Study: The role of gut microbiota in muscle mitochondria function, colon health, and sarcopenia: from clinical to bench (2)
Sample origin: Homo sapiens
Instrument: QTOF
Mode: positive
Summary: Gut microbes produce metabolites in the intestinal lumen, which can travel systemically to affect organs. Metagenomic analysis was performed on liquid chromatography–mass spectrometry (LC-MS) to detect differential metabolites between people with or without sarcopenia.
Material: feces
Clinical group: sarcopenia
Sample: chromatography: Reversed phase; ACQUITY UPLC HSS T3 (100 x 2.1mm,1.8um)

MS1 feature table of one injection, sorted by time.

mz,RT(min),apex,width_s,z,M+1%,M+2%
337.2,7.36,7.9e2,4,-,-,-
279.2,7.36,5.7e2,3,-,-,-
309.2,7.37,6.2e2,20,-,-,-
163.1,7.37,5.0e2,26,-,-,-
307.2,7.37,3.2e2,16,-,-,-
351.2,7.38,8.8e2,19,-,-,-
251.2,7.38,5.6e2,19,-,-,-
108.0,7.38,3.9e2,17,-,-,-
293.2,7.39,9.1e2,18,-,-,-
545.3,7.39,6.5e2,7,-,-,-
335.2,7.39,6.1e2,22,-,-,-
583.3,7.40,3.8e2,3,-,-,-
364.3,7.40,3.8e2,18,-,-,-
255.2,7.40,3.0e2,4,-,-,-
275.2,7.40,2.7e2,3,-,-,-
349.2,7.41,3.7e2,14,-,-,-
329.0,7.41,3.4e2,4,-,-,-
81.1,7.42,3.2e2,10,-,-,-
716.3,7.43,4.5e2,8,-,-,-
327.0,7.43,3.2e2,4,-,-,-
323.2,7.43,3.1e2,8,-,-,-
623.3,7.45,1.8e3,5,-,-,-
594.3,7.45,8.8e2,4,-,-,-
645.3,7.45,3.5e2,2,-,-,-
807.6,7.45,6.5e2,2,-,-,-
621.3,7.45,3.8e2,3,-,-,-
286.2,7.45,3.3e2,5,-,-,-
714.3,7.46,7.3e2,4,-,-,-
159.0,7.46,4.1e2,13,-,-,-
624.3,7.47,7.0e2,5,-,-,-
647.3,7.47,5.9e2,4,-,-,-
417.3,7.47,3.8e2,2,-,-,-
369.2,7.47,3.2e2,10,-,-,-
303.3,7.47,3.2e2,4,-,-,-
269.2,7.48,1.1e3,19,-,-,-
641.2,7.48,4.2e2,4,-,-,-
291.2,7.49,8.1e2,20,-,-,-
605.2,7.49,6.1e2,4,-,-,-
603.2,7.49,4.3e2,4,-,-,-
158.0,7.49,4.0e2,33,-,-,-
639.2,7.50,3.5e2,2,-,-,-
637.2,7.50,7.0e2,3,-,-,-
399.3,7.50,5.6e2,3,-,-,-
295.2,7.51,7.8e2,4,-,-,-
293.2,7.52,7.4e2,4,-,-,-
228.1,7.52,5.1e2,29,-,-,-
529.9,7.53,4.5e2,25,-,-,-
81.0,7.53,3.4e2,7,-,-,-
535.3,7.53,3.4e2,3,-,-,-
159.0,7.53,3.2e2,4,-,-,-
625.4,7.54,1.2e3,3,1,42,-
595.3,7.54,8.5e2,3,-,-,-
375.2,7.54,4.8e2,8,-,-,-
282.3,7.55,6.6e2,4,-,-,-
517.3,7.55,6.1e2,10,-,-,-
300.3,7.55,1.2e3,4,-,-,-
455.3,7.55,3.9e2,4,-,-,-
675.5,7.56,5.1e2,2,-,-,-
407.3,7.56,4.8e2,2,-,-,-
789.5,7.57,4.7e2,2,-,-,-
768.5,7.58,9.6e2,2,-,-,-
421.3,7.58,9.6e2,3,-,-,-
474.2,7.58,6.6e2,2,-,-,-
339.2,7.60,8.8e2,3,-,-,-
383.1,7.60,7.2e2,2,-,-,-
105.0,7.60,7.1e2,3,-,-,-
108.0,7.60,4.8e2,3,-,-,-
339.0,7.60,4.7e2,26,-,-,-
159.0,7.60,3.5e2,4,-,-,-
346.3,7.61,3.9e2,2,-,-,-
328.2,7.61,3.3e2,2,-,-,-
621.3,7.62,3.6e2,6,-,-,-
498.2,7.64,1.2e3,4,-,-,-
882.5,7.64,9.3e2,3,1,48,-
309.3,7.65,1.2e3,4,1,25,-
426.3,7.65,9.1e2,3,-,-,-
861.5,7.65,7.2e2,2,-,-,-
904.5,7.65,5.3e2,2,-,-,-
514.2,7.65,5.1e2,2,-,-,-
579.4,7.68,1.2e3,3,-,-,-
758.5,7.68,8.5e2,3,1,38,-
779.4,7.68,4.2e2,3,-,-,-
545.3,7.69,1.5e3,3,1,38,-
716.3,7.69,5.8e2,3,-,-,-
399.3,7.69,4.0e2,2,-,-,-
478.4,7.70,9.2e2,3,-,-,-
827.5,7.70,1.3e3,2,-,-,-
480.2,7.71,9.3e2,3,1,40,-
846.4,7.72,8.1e2,2,-,-,-
107.1,7.72,6.2e2,4,-,-,-
460.3,7.73,1.5e3,4,1,27,-
91.1,7.73,1.2e3,4,-,-,-
473.3,7.73,9.8e2,4,1,36,-
295.1,7.73,6.1e2,6,-,-,-
397.2,7.73,5.5e2,3,-,-,-
446.3,7.74,9.0e2,4,-,-,-
337.2,7.75,8.6e2,4,-,-,-
825.5,7.76,7.1e2,2,-,-,-
593.3,7.77,1.0e3,4,1,40,-
293.2,7.77,6.3e2,35,-,-,-
